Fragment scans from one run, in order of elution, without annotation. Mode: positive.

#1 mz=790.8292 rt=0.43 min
# mz|height
136.9404|9
218.9423|17
234.9148|30
300.9478|9
316.9200|73
332.8940|44
398.9229|13
414.8957|34
430.8779|6
496.8981|51
512.8718|53
514.8848|3
528.8528|8
594.7827|4
594.8760|66
610.8497|58
626.8217|9
692.8517|23
692.8834|7
730.7579|3
730.7991|4
790.8323|100

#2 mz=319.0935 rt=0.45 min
# mz|height
94.9312|11
120.9657|3
122.9253|4
136.9407|56
138.9377|83
160.8973|3
176.8724|3
176.9282|3
218.9422|24
220.9035|6
220.9395|46
220.9949|3
221.0377|4
233.0365|4
234.9191|8
236.9146|27
274.9095|24
319.0941|100

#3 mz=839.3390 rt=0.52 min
# mz|height
425.1360|37
453.1666|100
839.3398|12

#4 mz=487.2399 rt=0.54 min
# mz|height
100.1118|61
101.0720|26
101.1072|61
101.1185|31
387.1751|100

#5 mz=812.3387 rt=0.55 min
# mz|height
425.1335|100
426.1393|96

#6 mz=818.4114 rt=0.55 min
# mz|height
119.0858|11
135.0802|3
281.1379|6
387.1796|26
404.2070|14
415.2109|100
432.2380|45
818.4086|21

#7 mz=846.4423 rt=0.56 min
# mz|height
119.0856|14
135.0803|5
281.1378|11
295.1174|3
397.2006|4
415.2095|100
432.2363|51
846.4387|19

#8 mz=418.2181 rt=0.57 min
# mz|height
88.1162|2
119.0455|4
119.0875|61
120.0897|67
121.0942|11
122.0954|5
129.0508|2
135.0795|6
298.1272|12
383.1442|2
401.1992|34
418.2157|100

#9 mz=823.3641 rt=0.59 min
# mz|height
409.1623|25
437.1937|100
823.3654|26

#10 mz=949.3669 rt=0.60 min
# mz|height
437.1941|6
453.1654|100
475.1334|3
535.0380|3
535.1689|46
867.3469|3
889.3145|2
889.3418|13
949.3600|11

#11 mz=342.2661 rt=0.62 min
# mz|height
60.0838|3
85.0291|17
88.1078|1
88.1158|4
93.0779|1
191.1066|3
223.1383|3
229.1587|2
257.1464|4
275.1592|6
279.1926|8
279.2305|4
283.1778|6
288.9884|5
293.1698|4
293.1872|6
307.1500|5
307.1884|1
307.2350|7
307.2601|1
325.2057|13
342.2646|100

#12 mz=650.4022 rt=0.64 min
# mz|height
119.0856|9
203.1422|3
219.1738|86
236.1851|2
281.1429|2
415.2126|19
432.2416|3
437.1917|2
438.1941|3
650.4065|100

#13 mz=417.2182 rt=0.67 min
# mz|height
91.0554|2
107.0857|2
117.0684|1
119.0857|69
120.0888|44
121.0922|12
133.0638|2
135.0802|7
136.0830|4
137.0859|2
282.1421|2
283.1425|2
417.2168|100

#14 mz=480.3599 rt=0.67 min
# mz|height
173.1324|5
221.1514|6
281.0406|5
313.2113|5
315.2279|5
323.2928|5
331.2476|7
351.0452|37
351.0622|5
372.9700|8
399.3277|7
407.1059|70
409.3062|6
409.3163|4
427.3209|34
444.3545|4
445.3308|50
463.1646|100
463.1917|7
463.3163|6
463.3411|49
463.3661|3

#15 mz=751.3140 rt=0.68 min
# mz|height
337.1035|10
437.1927|100
751.3073|12

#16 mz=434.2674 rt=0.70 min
# mz|height
107.0863|4
119.0859|36
120.0890|24
121.0927|7
135.0805|14
136.0835|11
137.0860|4
282.1405|4
283.1439|7
399.2086|3
416.2159|4
417.2177|100

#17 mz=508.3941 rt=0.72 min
# mz|height
119.0842|7
135.0803|7
163.1449|8
213.1650|9
223.1676|15
249.1890|10
363.2453|12
377.2772|12
415.2069|6
437.3386|36
449.1624|11
452.1726|14
455.3497|36
473.3660|100
490.3555|12
491.1620|22
491.2014|9
491.3077|15
491.3332|8
491.3687|13
491.3879|20
508.3914|32

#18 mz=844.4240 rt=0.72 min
# mz|height
119.0857|12
133.0640|2
135.0790|3
263.1256|5
279.1219|9
281.1375|5
295.1146|2
395.1902|6
413.1964|35
415.2104|100
430.2212|26
432.2384|41
437.1958|2
454.1674|4
844.4325|26

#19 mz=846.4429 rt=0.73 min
# mz|height
119.0858|12
135.0808|5
281.1386|11
295.1177|3
397.2012|3
415.2102|100
432.2372|42
846.4399|14

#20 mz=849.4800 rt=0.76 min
# mz|height
119.0859|18
120.0896|9
135.0800|4
136.0847|3
281.1379|6
282.1426|6
283.1432|4
415.2097|52
416.2141|96
417.2173|100
418.2207|46
432.2367|12
433.2411|28
434.2440|27
435.1736|42
435.2473|17
437.1939|41
453.1695|4

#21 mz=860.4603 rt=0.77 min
# mz|height
119.0862|9
133.1003|6
281.1401|4
295.1549|3
411.1782|2
415.2115|21
429.2270|100
432.2375|8
446.2548|54
474.2827|2
860.4575|34

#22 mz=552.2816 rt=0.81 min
# mz|height
321.0366|4
331.1335|19
339.0290|3
377.0922|8
387.1923|14
395.0990|18
411.0916|4
433.1544|11
437.1867|4
451.1647|100
454.1734|5
467.1505|3
493.2328|3
496.2244|12
535.2213|7
535.3881|3
552.2806|78

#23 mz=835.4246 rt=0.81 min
# mz|height
287.1480|3
420.2184|2
421.2200|100
437.1936|22
835.4206|45

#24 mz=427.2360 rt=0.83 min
# mz|height
59.0633|24
119.0869|6
427.2365|100

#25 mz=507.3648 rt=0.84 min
# mz|height
175.0110|7
331.1210|3
331.1357|17
339.0467|4
339.2489|9
345.2472|4
377.0989|6
387.1985|6
395.0966|26
433.1547|12
451.1618|96
507.3640|100

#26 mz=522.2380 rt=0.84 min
# mz|height
260.9929|7
337.0211|11
393.0861|42
449.1490|100
505.2151|8
522.2360|15

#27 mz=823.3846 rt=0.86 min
# mz|height
407.1818|23
408.1864|33
409.1369|3
409.1760|72
409.2421|3
409.2896|2
437.1933|100
438.1935|45
439.1997|38
453.1674|23
454.1662|7
455.1706|16
455.1878|3
455.2545|4
480.2490|3
616.1749|7
823.3801|77

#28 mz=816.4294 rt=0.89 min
# mz|height
119.0866|15
133.0648|14
135.0779|3
251.1286|64
261.1169|7
263.1255|5
263.1428|5
281.1380|11
385.2006|49
397.2021|5
402.2285|30
415.2141|100
419.1819|4
432.2403|40
438.1999|8
439.2454|14
453.1726|3
457.2591|18
474.2846|20
616.1749|40
617.1808|14
816.4348|29

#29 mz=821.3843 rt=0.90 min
# mz|height
407.1839|97
437.1936|100
453.1679|12
479.2416|3
821.3853|43

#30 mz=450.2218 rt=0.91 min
# mz|height
119.0859|39
135.0798|5
147.1127|3
208.9534|2
337.0227|6
338.0284|7
349.0970|9
393.0837|5
394.0863|16
405.1617|9
432.8825|5
433.1771|100

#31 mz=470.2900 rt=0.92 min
# mz|height
74.0976|26
133.0673|2
184.0744|1
185.0735|6
261.0409|4
279.2253|6
285.1813|5
327.1914|2
371.3304|3
389.3295|6
389.3426|12
411.1103|3
417.3300|5
417.3452|4
429.1295|3
435.3283|1
435.3482|9
452.3149|4
453.3294|15
453.3600|27
470.2902|100

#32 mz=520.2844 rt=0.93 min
# mz|height
88.1137|6
217.0991|7
353.1857|3
438.1985|5
447.1750|13
503.2321|100

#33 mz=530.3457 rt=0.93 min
# mz|height
74.0988|10
88.1144|10
132.1356|5
230.2477|2
409.1694|3
410.1776|17
470.2752|3
473.1463|19
474.1509|88
530.3478|100

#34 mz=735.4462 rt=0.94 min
# mz|height
230.2500|4
231.2484|2
321.2398|18
423.1573|12
437.1500|2
437.1943|100
615.1636|2
616.1678|3
616.1844|5
617.1774|30
675.1776|4
675.2437|7
735.4461|26

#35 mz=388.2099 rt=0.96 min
# mz|height
129.0552|4
133.0658|6
134.0712|3
135.0741|4
157.0943|7
159.1150|10
163.0739|8
173.0924|7
175.0146|14
175.0295|3
175.1013|7
185.1292|21
203.1463|7
231.0836|3
259.0787|8
315.1333|44
328.2184|3
371.1962|100
371.2332|7
371.3201|6
388.2135|96

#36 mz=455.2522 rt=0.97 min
# mz|height
59.0640|18
395.1431|3
455.2509|100

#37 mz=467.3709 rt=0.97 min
# mz|height
133.0647|24
161.1267|8
315.1027|22
316.0932|22
371.3288|24
389.3419|41
394.0949|80
403.3601|33
407.1851|92
407.2031|25
413.3329|58
413.3512|59
414.3072|17
431.3444|100
431.3539|56
449.3432|13
449.3593|75
450.1420|35
450.1620|26
450.2617|26

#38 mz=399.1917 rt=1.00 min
# mz|height
107.0862|5
119.0875|38
120.0866|5
175.0146|2
199.0742|18
227.0461|11
227.0596|2
235.1494|8
256.9669|51
283.1088|4
287.0695|22
299.1597|30
338.9565|11
338.9722|26
343.1328|100
343.1548|9

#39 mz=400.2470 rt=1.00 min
# mz|height
88.0792|5
88.1141|100
119.0858|8
133.0644|29
157.0997|9
159.1192|14
169.0991|6
187.1121|18
228.0507|2
233.1172|33
249.1032|2
337.1785|5
344.1352|3
383.1879|11
400.2466|41

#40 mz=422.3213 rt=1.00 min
# mz|height
85.0303|11
95.0855|5
175.0134|17
293.0375|22
327.0421|4
349.0970|85
362.3036|3
363.2545|3
369.2938|2
405.1577|100
405.2608|3

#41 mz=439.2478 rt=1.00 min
# mz|height
83.0494|3
91.0512|3
119.0851|63
129.0525|7
133.0632|23
261.1020|7
261.1158|39
375.3247|9
379.1571|3
381.1853|9
439.2482|100

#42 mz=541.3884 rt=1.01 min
# mz|height
471.1485|1
482.2318|4
505.2812|2
523.3652|2
524.4141|1
541.3860|100

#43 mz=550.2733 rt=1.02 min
# mz|height
105.0711|23
119.0503|7
119.0595|4
119.0876|26
129.0552|3
136.0894|7
265.1039|29
385.1569|15
385.1763|15
399.1859|45
477.1554|8
477.1791|48
494.1985|46
497.3697|4
505.2237|100
533.2281|13
533.2559|34
533.3793|35

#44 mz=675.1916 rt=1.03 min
# mz|height
498.1505|5
555.1474|7
557.1529|5
560.1345|3
571.1823|24
571.2088|8
581.1625|3
613.2895|7
614.1619|9
614.1846|7
615.1625|30
615.1852|69
616.1747|100
617.1653|13
617.1990|11
675.1830|52

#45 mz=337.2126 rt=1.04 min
# mz|height
59.0634|23
119.0886|2
133.0626|9
144.0956|3
159.1048|1
159.1183|2
216.9531|1
254.1626|2
279.0949|5
319.2242|3
337.2144|100

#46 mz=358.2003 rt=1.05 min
# mz|height
91.0557|6
91.0642|2
115.0548|1
149.0231|18
152.0640|1
167.0839|2
173.1279|7
193.1239|2
205.0848|11
229.0439|6
256.9650|2
313.1445|22
341.0962|46
341.1838|2
358.2013|100

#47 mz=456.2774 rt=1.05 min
# mz|height
59.0638|35
60.0653|5
81.0676|4
88.0791|8
88.1137|79
91.0565|8
119.0882|17
143.1094|8
156.1387|100
235.2078|3
251.1899|28
263.1277|38
344.9485|6
358.9490|8
397.1967|13
397.2096|47
403.3317|62
421.3297|18
439.2541|14
439.3440|33

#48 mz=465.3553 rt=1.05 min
# mz|height
105.0723|6
133.0631|38
153.0980|7
157.0968|7
159.1165|17
183.1270|5
185.1341|5
187.1183|30
337.1776|54
405.1497|31
405.1589|8
405.1693|57
405.1995|8
405.2222|16
419.3634|12
429.3419|59
430.3396|12
447.3385|31
448.1618|6
448.1807|12
448.2046|21
465.3491|100

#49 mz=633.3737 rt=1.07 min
# mz|height
321.2388|31
335.1261|76
498.1520|32
499.1451|3
555.1434|6
556.1630|6
557.1724|7
560.1442|5
571.1803|34
573.1604|2
587.1661|4
615.1481|4
615.1721|13
616.1752|100
618.1978|3
633.3736|18

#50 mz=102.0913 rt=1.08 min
# mz|height
58.0678|9
60.0483|92
60.0835|19
72.0812|2
74.0980|5
102.0935|100

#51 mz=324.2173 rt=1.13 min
# mz|height
57.0793|10
65.0424|2
88.1171|4
149.0240|79
205.0832|19
279.0848|8
279.0986|3
279.1568|60
307.1742|3
307.2323|4
324.2169|100

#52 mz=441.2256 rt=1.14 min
# mz|height
59.0633|78
117.0704|7
119.0842|100
188.8817|17
258.8580|20
283.1773|21
380.9622|93
424.2932|13

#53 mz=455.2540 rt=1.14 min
# mz|height
59.0640|42
119.0827|5
133.0669|2
337.2005|4
455.2508|100

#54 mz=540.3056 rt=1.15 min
# mz|height
104.1058|5
437.2157|7
453.1684|3
479.1878|3
480.1832|3
481.2320|55
504.4013|3
540.3031|100

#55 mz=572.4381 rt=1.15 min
# mz|height
88.1118|5
89.0596|1
102.1322|5
113.1008|4
119.0838|9
133.0849|5
157.1058|3
177.1301|1
179.1476|4
184.0739|7
185.1497|1
239.1639|14
256.1909|2
277.2048|3
295.2320|14
438.2064|7
490.2923|7
519.4075|10
537.4106|26
555.4086|4
555.4220|15
572.4302|100

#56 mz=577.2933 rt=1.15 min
# mz|height
59.0607|7
59.0704|5
281.1691|5
419.1672|3
517.3259|5
517.3394|2
519.3198|3
560.3868|7
577.2860|100

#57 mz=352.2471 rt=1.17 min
# mz|height
57.0738|7
74.0974|75
133.0658|11
171.1410|22
195.1210|12
299.1609|17
335.2195|13
335.2786|100

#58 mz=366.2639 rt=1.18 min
# mz|height
88.0756|4
88.1134|100
279.0912|10
330.3134|3
366.2654|27

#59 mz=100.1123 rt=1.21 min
# mz|height
53.0440|6
55.0586|100
58.0712|3
83.0881|89
100.1143|87

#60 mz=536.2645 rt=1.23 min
# mz|height
105.0667|7
133.0654|17
223.1715|6
279.1150|9
281.0441|12
337.0267|18
339.2493|49
340.2379|14
369.2785|15
393.0749|7
393.0930|30
397.1561|14
405.3068|6
449.1187|6
449.1725|6
465.3719|9
478.1888|32
483.3791|9
501.3855|50
503.0966|6
519.2305|100
519.4040|46

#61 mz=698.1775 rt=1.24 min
# mz|height
498.1464|3
521.1381|21
579.1331|6
594.1520|12
594.1744|19
638.1556|100
656.1537|3
698.1785|56

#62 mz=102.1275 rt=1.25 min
# mz|height
58.0684|8
60.0477|60
60.0843|14
72.0837|2
74.0980|7
102.1296|100

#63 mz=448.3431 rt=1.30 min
# mz|height
223.0507|9
271.2100|3
279.1166|4
319.0492|8
335.1762|5
375.1112|17
431.1744|100
448.3395|46

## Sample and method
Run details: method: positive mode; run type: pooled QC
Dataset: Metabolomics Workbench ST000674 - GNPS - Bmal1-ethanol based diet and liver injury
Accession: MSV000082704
